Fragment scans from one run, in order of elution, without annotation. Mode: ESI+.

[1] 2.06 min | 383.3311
  143.1754;75
  220.9744;76
  239.0829;121
  255.1783;79
  285.0765;110
  299.1122;77
  323.0154;127
  324.2521;77
  337.3726;97
  338.9315;282
  339.8715;102
  341.0305;240
  342.0120;194
  342.8546;167
  351.2514;92
  355.3988;119
  365.1072;999
  365.9110;378

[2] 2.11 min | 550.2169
  220.9786;317
  295.0774;90
  369.0675;245
  443.1983;188
  452.3578;92
  489.9741;46
  490.8626;37
  505.8594;95
  506.9370;34
  513.9708;60
  515.0083;40
  517.1569;49
  532.2598;387
  533.1395;999
  533.7581;31

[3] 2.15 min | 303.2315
  107.0678;40
  163.1024;48
  191.1120;77
  204.1855;51
  217.0689;88
  219.2652;51
  231.9081;47
  233.0170;88
  245.0250;50
  257.0601;69
  258.8105;145
  260.0871;85
  262.8949;48
  268.9602;63
  276.1687;40
  286.0636;430
  287.1097;999
  288.0791;54

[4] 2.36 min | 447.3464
  141.1038;605
  149.0645;87
  289.1414;999
  307.1421;436
  343.1892;66
  359.1086;39
  368.1026;76
  384.9735;53
  386.9246;44
  403.0698;97
  411.3032;34
  412.3873;57
  429.0585;181
  429.8042;92
  431.1718;346

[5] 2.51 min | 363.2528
  99.0679;316
  148.9994;169
  247.0193;999
  265.1493;208
  283.0233;40
  345.1380;204
  346.1176;47

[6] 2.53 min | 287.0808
  173.0211;58
  174.9410;158
  177.0539;999
  188.9745;76
  213.0748;82
  225.1783;39
  227.1262;42
  231.1943;74
  243.1896;48
  245.1859;55
  245.9601;38
  259.1193;67
  269.1485;443
  270.1794;103

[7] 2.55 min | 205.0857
  135.0432;111
  145.1001;35
  149.1081;144
  159.1072;63
  161.1196;120
  163.0171;136
  163.9277;232
  173.0620;151
  177.0980;107
  187.0842;999
  188.1216;380

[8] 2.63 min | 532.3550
  319.1090;142
  375.1715;999
  431.2337;261
  487.2968;34

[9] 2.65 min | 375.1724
  263.0467;465
  319.1092;999
  375.1718;563

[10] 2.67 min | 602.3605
  407.3222;58
  414.2841;51
  431.1856;55
  487.2890;999
  488.3297;48
  504.0497;43
  542.3590;41
  546.3409;48
  558.2072;41
  566.3076;91
  567.2812;180
  568.0241;101
  582.8520;85
  583.8626;189
  584.5278;271
  585.4084;327
  591.3343;51
  597.4881;41

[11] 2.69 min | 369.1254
  159.9780;266
  161.0050;217
  161.9972;999
  208.0259;193
  210.0519;52
  234.0734;71
  337.0698;241

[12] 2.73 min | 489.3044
  320.1124;144
  321.1154;115
  375.1760;90
  376.1752;653
  377.1776;999
  432.2393;64
  433.2399;196

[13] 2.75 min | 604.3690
  241.0646;281
  263.2392;250
  321.1993;498
  334.0519;267
  369.1729;252
  485.2528;344
  487.4712;883
  532.2660;405
  533.7255;276
  559.3528;907
  562.1691;246
  576.3148;283
  577.4589;960
  586.4367;581
  587.3947;999
  595.2869;431
  596.7919;535
  598.8734;367

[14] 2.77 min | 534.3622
  133.0854;32
  375.1739;140
  376.1756;711
  377.1779;852
  431.2334;51
  432.2373;466
  433.2408;999
  488.3041;50
  489.3026;423
  534.3605;122

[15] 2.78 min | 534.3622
  432.2358;66
  433.2295;154
  488.2649;185
  489.3157;999
  517.2802;47

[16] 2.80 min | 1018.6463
  678.5547;54
  899.5458;55
  903.7612;73
  924.3248;54
  963.3344;85
  972.2397;66
  978.8590;150
  981.5032;86
  993.3853;93
  995.1456;85
  999.4850;100
  1000.6610;270
  1001.8645;105
  1003.7517;79
  1006.6714;75
  1009.3108;180
  1013.3693;151
  1018.6492;999

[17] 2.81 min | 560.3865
  187.0809;208
  277.0977;98
  305.2068;112
  340.3550;140
  415.3547;101
  438.9395;108
  462.2938;103
  487.2903;780
  490.2568;121
  499.4408;110
  500.8916;183
  504.3907;168
  505.1781;100
  528.1360;157
  542.0356;999
  542.9308;471
  544.0070;211
  555.0674;117

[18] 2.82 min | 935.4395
  375.2010;307
  431.2555;340
  487.3541;999
  881.0670;77
  892.2340;113
  898.6730;83
  899.3112;90
  902.4423;84
  905.3083;69
  907.0654;64
  910.4015;85
  916.8937;214
  918.2419;66
  919.9758;85
  926.4905;75
  929.5398;72
  932.3093;103
  935.4513;670

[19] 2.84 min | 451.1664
  191.1581;58
  311.3887;39
  339.2790;188
  369.3608;63
  375.1724;39
  387.2117;490
  387.8811;79
  391.0732;42
  395.2093;999
  405.3965;190
  415.2908;113
  432.3853;145
  433.1598;725
  434.3064;85
  437.1177;95
  438.0865;60
  439.9526;77

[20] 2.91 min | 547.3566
  133.0337;187
  176.9758;159
  220.9014;184
  309.2018;191
  341.0018;133
  353.1899;263
  405.4686;114
  415.2791;110
  459.3680;204
  489.5809;133
  501.2401;202
  502.3626;159
  505.2503;193
  527.9881;155
  529.3801;999
  530.3855;286
  531.3522;134
  535.7747;325

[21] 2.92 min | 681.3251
  195.0966;286
  353.2783;274
  410.4543;294
  536.4877;358
  568.3446;464
  569.2490;290
  608.5886;237
  620.6454;290
  631.3029;375
  638.4754;377
  649.8030;280
  650.9230;317
  655.1068;242
  661.2059;238
  663.5264;999
  664.4846;860
  672.8988;297
  678.7685;243

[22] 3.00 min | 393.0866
  239.1517;83
  287.1399;42
  336.9930;999
  337.9063;87
  375.2169;120
  384.3436;90

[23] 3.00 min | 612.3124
  126.0218;37
  133.0856;53
  319.1087;52
  357.0674;39
  375.1713;999
  431.2336;540
  487.2958;106

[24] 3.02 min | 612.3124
  275.3224;30
  313.3048;79
  371.2209;47
  426.3665;33
  487.2974;39
  553.3762;78
  554.4194;139
  567.4948;169
  568.2812;96
  583.5170;31
  584.2100;47
  592.3038;38
  594.4686;139
  595.5099;999
  602.1430;32
  603.5587;46
  608.1990;46

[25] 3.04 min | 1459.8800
  932.8849;193
  1340.6487;300
  1371.8441;179
  1382.5897;241
  1395.1644;184
  1400.1519;266
  1409.7435;999
  1412.6763;154
  1415.9956;341
  1418.2413;559
  1423.3285;324
  1426.6874;196
  1427.5212;346
  1429.4288;259
  1430.9580;169
  1433.6409;227
  1435.6348;430
  1448.6699;158

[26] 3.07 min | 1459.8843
  1135.0869;200
  1175.3856;536
  1259.3470;211
  1299.8965;349
  1399.0919;253
  1401.5793;544
  1405.3944;999
  1410.4615;323
  1420.7421;607
  1426.4266;332
  1433.1558;431
  1438.6051;469
  1441.5726;502
  1442.6304;307
  1446.2300;405
  1448.7477;656
  1451.9974;221
  1456.8508;298

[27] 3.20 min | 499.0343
  104.9924;524
  171.0216;196
  186.9951;999
  253.0245;182
  268.9982;409

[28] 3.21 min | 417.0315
  104.9924;999
  171.0216;124
  186.9952;506

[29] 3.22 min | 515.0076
  104.9923;377
  186.9951;999
  268.9981;556

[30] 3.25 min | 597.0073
  379.3223;39
  405.3323;42
  427.0935;76
  432.9890;325
  448.9461;48
  513.2036;43
  514.9875;999
  517.3851;41
  536.5779;72
  553.1490;85
  565.2151;79
  568.3788;52
  574.5591;65
  576.8542;49
  578.4177;122
  579.2947;65
  587.4849;81
  593.3074;44

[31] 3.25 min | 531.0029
  104.9922;183
  128.9534;177
  144.9847;181
  186.9952;291
  226.9876;999
  268.9988;298
  284.9621;45
  480.3326;32

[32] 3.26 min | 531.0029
  366.9015;35
  449.0157;117
  472.9809;164
  486.9668;999
  513.2867;37

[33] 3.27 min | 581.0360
  417.0590;171
  433.0233;175
  499.0036;999
  521.3167;151
  523.0254;175
  525.2996;62
  527.3751;63
  528.3000;61
  537.0263;396
  542.7831;122
  548.8899;91
  551.7455;102
  558.6583;182
  559.5750;79
  562.5199;137
  563.3630;240
  572.0653;288
  572.9267;66

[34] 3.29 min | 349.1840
  128.9566;184
  149.0238;513
  171.0096;170
  233.1251;766
  243.0589;177
  247.1104;554
  251.2988;145
  265.1689;193
  266.9735;349
  280.9262;247
  282.9910;584
  291.0351;197
  303.2601;324
  305.0249;816
  314.0646;163
  316.9846;336
  331.2061;999
  332.3987;206

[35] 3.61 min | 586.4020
  209.9841;57
  221.1187;43
  400.2307;40
  431.2946;122
  487.3140;999
  501.1002;53
  523.1950;50
  524.1957;72
  525.5322;55
  526.9045;60
  540.3274;57
  542.2269;87
  543.1381;53
  553.7681;53
  554.8439;41
  568.2911;264
  569.2678;349
  577.3409;41

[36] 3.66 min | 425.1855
  100.1122;999
  101.1156;220
  106.8603;163
  109.0741;159
  128.9539;434
  136.0622;205
  150.0789;159
  160.0430;287
  176.0658;394
  177.0690;190
  210.2041;158
  213.0495;797
  249.0611;155
  249.7358;173
  342.2213;163
  365.1909;231
  367.1221;687
  401.9669;155

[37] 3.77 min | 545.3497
  132.9845;51
  365.2358;50
  414.0302;71
  439.6998;51
  460.1436;63
  461.1727;78
  469.0596;83
  483.9621;61
  485.8889;59
  487.1800;88
  500.9576;171
  502.0875;61
  508.9431;88
  510.4185;273
  527.0690;418
  528.0685;999
  528.6846;69
  536.7277;162

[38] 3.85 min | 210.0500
  78.0646;79
  94.0645;61
  95.0406;114
  100.1261;152
  108.0226;61
  109.0937;77
  139.0410;61
  147.0187;117
  149.0712;126
  150.0767;240
  152.9757;131
  154.1985;99
  164.1211;207
  166.1315;79
  178.1824;122
  182.1811;301
  192.0708;999
  193.1465;450

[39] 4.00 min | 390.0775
  100.0938;104
  138.0436;212
  224.1040;161
  280.0399;100
  291.0657;275
  292.0470;163
  312.1746;139
  327.0725;158
  327.8845;222
  329.9955;199
  346.0551;315
  354.1574;120
  355.2461;407
  362.7130;143
  372.2131;999
  373.2111;622
  373.9458;140
  375.0695;173

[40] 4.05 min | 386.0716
  138.0543;162
  227.1971;163
  273.1028;89
  274.8770;88
  283.2793;102
  287.1065;126
  301.1924;88
  325.3269;93
  326.1710;165
  328.1633;139
  341.9341;202
  350.0487;453
  351.2710;131
  353.9867;175
  367.4263;314
  368.1923;999
  369.2522;367
  377.6718;136

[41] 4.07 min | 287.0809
  177.0174;999
  183.2034;38
  189.0806;40
  195.9977;75
  211.0527;38
  213.0538;75
  217.0777;36
  226.9917;343
  228.2299;87
  241.1495;93
  242.0901;59
  243.2581;147
  245.1697;40
  255.1238;122
  257.2162;48
  259.1583;52
  269.1422;362
  270.1408;79

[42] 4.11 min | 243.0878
  127.0489;69
  135.0110;56
  143.1274;65
  151.0623;89
  155.1174;61
  169.0792;241
  183.2331;149
  184.0584;48
  185.1890;62
  187.0648;109
  197.1303;65
  198.1620;51
  199.1328;360
  200.9824;124
  207.1788;149
  215.1845;196
  225.1117;999
  226.1717;715

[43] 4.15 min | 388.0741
  138.0965;55
  302.9978;45
  327.9666;34
  343.9424;54
  369.3064;41
  370.1627;191
  371.2050;999

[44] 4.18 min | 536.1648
  128.9532;31
  147.0656;40
  149.0447;683
  167.0551;143
  221.0842;141
  223.0629;130
  225.0419;35
  239.0950;41
  281.0506;871
  299.0612;999
  326.9673;53
  341.0171;119
  344.9762;221
  359.0280;190
  415.0360;521
  503.1045;33

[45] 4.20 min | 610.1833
  149.0447;142
  221.0843;269
  239.0948;117
  266.9991;38
  281.0505;158
  285.0091;247
  299.0614;184
  344.9769;54
  355.0697;999
  400.9856;101
  415.0357;82
  418.9942;50

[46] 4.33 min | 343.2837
  119.0219;305
  195.0615;97
  202.9889;80
  213.1564;131
  230.0952;75
  231.1183;942
  240.2429;580
  243.0959;579
  255.0909;165
  269.1028;98
  282.1268;257
  283.0125;84
  297.1651;121
  299.0685;191
  307.1144;98
  311.1172;77
  325.1625;999
  326.1739;293

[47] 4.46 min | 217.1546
  87.0119;470
  103.0909;141
  117.1539;43
  129.0096;70
  142.1299;999
  143.0966;66
  147.0502;66
  155.0970;125
  157.0902;393
  157.9807;68
  168.1271;204
  173.0991;275
  175.1196;51
  175.9980;409
  185.0866;454
  189.2371;45
  199.1352;495
  200.0896;82

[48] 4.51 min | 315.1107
  117.0448;341
  177.1519;115
  181.0735;117
  185.1073;249
  187.1747;84
  203.2089;82
  207.2430;126
  212.0693;148
  215.1262;89
  239.1698;72
  241.2845;127
  243.0781;143
  255.0918;275
  259.2917;86
  269.2495;411
  283.3163;205
  297.2209;999
  298.1481;323

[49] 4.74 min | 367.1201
  117.1127;58
  159.9283;184
  175.1030;94
  205.0725;39
  233.1027;92
  291.2605;56
  307.0695;54
  308.9417;999
  321.1864;49
  323.1926;41
  330.8269;43
  332.2560;34
  335.1471;55
  339.2452;31
  340.1144;340
  349.2070;347
  350.2141;65

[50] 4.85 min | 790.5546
  351.0922;54
  505.9247;64
  591.3939;59
  605.5669;999
  606.5823;71
  630.4360;81
  641.9981;75
  663.2632;85
  668.6787;57
  705.9436;142
  720.5781;73
  730.1936;66
  746.3499;126
  748.9237;54
  755.8999;74
  758.2997;68
  772.4366;246
  773.4722;478

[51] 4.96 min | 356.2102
  250.1340;379
  268.0802;45
  286.1157;999
  296.1006;49
  320.3620;36
  338.1367;134
  339.1259;206

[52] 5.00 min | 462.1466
  345.0596;43
  358.0214;39
  364.1297;37
  376.8957;76
  385.3913;56
  391.2610;35
  401.9536;35
  403.1050;50
  404.0933;86
  416.2102;32
  417.9671;40
  418.9309;39
  426.9997;70
  430.3434;32
  444.0668;232
  445.1151;999
  452.6768;46
  453.4806;256

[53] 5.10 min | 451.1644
  387.1508;168
  391.1180;40
  395.0396;999
  406.9468;37
  433.1621;296
  434.1553;34

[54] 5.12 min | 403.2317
  270.1233;44
  273.1492;53
  301.1330;34
  329.1461;999
  341.0357;32
  343.1537;52
  359.0081;55
  361.1804;53
  385.1574;208
  386.1746;57

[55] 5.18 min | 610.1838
  149.0447;155
  167.0558;36
  221.0841;286
  239.0945;126
  266.9974;44
  281.0505;161
  285.0095;297
  299.0615;189
  344.9758;50
  355.0696;999
  400.9842;99
  415.0364;83
  418.9944;65

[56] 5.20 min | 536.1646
  147.0656;37
  149.0447;554
  167.0555;103
  221.0840;134
  223.0635;97
  239.0957;42
  281.0507;772
  299.0614;999
  326.9656;71
  341.0182;116
  344.9760;190
  359.0278;155
  415.0358;503

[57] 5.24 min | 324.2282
  143.0685;50
  184.8516;61
  186.1020;149
  210.1476;177
  212.1053;773
  240.1530;49
  254.0703;999
  256.1480;159
  261.2765;76
  264.0630;123
  265.1011;66
  268.2223;97
  278.3302;51
  280.2758;104
  282.7793;73
  296.2790;54
  306.1321;399
  307.2464;339

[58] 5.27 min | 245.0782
  149.1099;144
  161.0504;45
  169.1337;144
  171.1194;303
  185.0510;71
  187.1917;160
  188.0689;70
  189.1953;275
  199.1840;66
  201.1647;127
  203.1020;268
  204.0536;74
  209.2295;45
  212.1270;55
  213.1966;128
  215.1094;62
  227.0982;999
  228.1938;235

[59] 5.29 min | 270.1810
  188.0331;261
  200.0372;999
  234.1479;35
  252.1592;158
  253.2137;119

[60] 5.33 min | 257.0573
  103.0893;33
  117.0625;40
  131.0701;33
  159.0005;999
  173.1737;49
  183.1189;40
  187.1887;54
  201.2042;41
  215.9205;65
  225.1954;30
  229.1546;30
  239.1902;232
  240.0788;36

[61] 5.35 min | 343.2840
  119.0593;228
  142.9977;90
  217.0205;130
  225.1054;80
  231.2099;551
  240.2227;452
  243.1452;628
  255.1826;86
  269.2222;227
  282.8521;100
  284.8340;77
  287.2374;111
  297.2285;77
  299.3024;205
  307.1763;198
  311.1705;108
  325.1607;999
  326.1615;201

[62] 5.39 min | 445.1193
  273.0085;36
  295.1454;35
  313.0586;52
  325.1060;38
  329.2036;47
  368.9282;47
  371.4135;37
  381.2991;48
  385.0159;36
  387.1535;59
  397.1953;36
  399.1961;48
  401.0221;120
  403.7943;52
  408.8657;53
  427.0043;361
  429.0858;999

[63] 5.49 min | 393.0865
  336.9904;999
  375.2701;35

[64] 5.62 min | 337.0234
  162.9609;47
  169.1342;47
  184.9810;44
  193.0877;41
  224.2491;41
  235.2752;40
  261.0446;53
  263.2280;140
  267.0499;87
  277.1252;65
  281.0388;361
  291.2480;198
  294.0496;51
  295.3389;142
  305.1093;119
  309.1778;106
  319.1068;999
  320.2174;108

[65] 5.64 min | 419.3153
  127.1590;396
  148.9903;109
  275.0874;999
  293.2578;353
  359.0963;75
  361.3571;42
  374.9893;56
  383.3368;37
  384.3079;67
  401.2842;302
  402.2465;110
  410.7971;46

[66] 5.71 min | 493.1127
  223.1300;228
  404.0637;198
  407.9889;221
  416.9601;201
  431.1400;238
  432.9391;741
  434.0169;212
  435.0516;429
  447.2629;321
  448.8878;867
  451.9786;210
  456.4088;255
  457.3356;699
  461.9754;186
  465.0654;184
  474.7697;999
  476.4545;877
  484.4620;909

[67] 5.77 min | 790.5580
  352.2668;45
  407.2654;42
  426.1628;39
  591.3646;219
  605.6329;999
  607.6365;61
  641.7126;38
  687.1276;49
  692.6522;125
  701.0403;69
  719.4679;55
  723.3060;56
  746.9653;44
  754.3531;67
  769.1722;75
  772.0389;79
  772.6438;90
  773.5944;450

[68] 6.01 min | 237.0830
  123.1292;32
  163.1441;36
  191.0641;125
  193.1190;61
  195.0033;999
  201.1601;64
  209.1785;59
  219.1985;491

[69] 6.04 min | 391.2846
  113.0575;285
  148.9339;903
  166.9305;171
  261.1754;220
  279.0611;999
  373.2253;84
  374.1719;48

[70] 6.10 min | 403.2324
  273.1298;55
  329.1314;999
  343.0458;37
  361.2315;115
  385.1750;146
  386.1523;36

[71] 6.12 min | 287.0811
  161.0609;35
  172.9816;77
  174.9265;124
  177.0802;999
  185.1984;41
  213.1303;130
  217.1276;97
  225.0261;53
  227.0531;91
  229.0889;61
  231.1714;80
  245.1496;87
  251.2397;78
  255.1266;51
  259.2003;35
  269.1365;636
  270.1534;128
  271.1164;67

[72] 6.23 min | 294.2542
  154.0717;226
  195.1638;83
  212.1425;36
  224.2029;999
  234.0374;55
  276.1700;161
  277.1403;177

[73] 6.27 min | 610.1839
  149.0447;192
  167.0551;39
  221.0842;315
  239.0948;126
  266.9990;55
  281.0506;146
  285.0096;311
  299.0611;205
  344.9766;68
  355.0697;999
  400.9836;123
  415.0361;64
  418.9953;53

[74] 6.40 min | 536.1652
  113.0598;46
  147.0654;37
  149.0446;717
  167.0550;155
  221.0837;119
  223.0636;84
  225.0429;69
  239.0934;72
  281.0506;838
  299.0611;999
  326.9669;96
  341.0172;96
  344.9762;381
  359.0271;148
  415.0363;220

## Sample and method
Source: Homo sapiens
Instrument: LTQ Orbitrap Velos
Preparation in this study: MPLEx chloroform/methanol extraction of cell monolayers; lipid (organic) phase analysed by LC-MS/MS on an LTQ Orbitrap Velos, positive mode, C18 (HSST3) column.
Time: 0 h
Material: cultured lung cells, lipid extract
Extract: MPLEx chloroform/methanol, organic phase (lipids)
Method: lipidomics LC-MS/MS, positive mode, C18 column, LTQ Orbitrap Velos
Treatment: pandemic H1N1 influenza virus (Cal04)
Strain: Calu-3
Project: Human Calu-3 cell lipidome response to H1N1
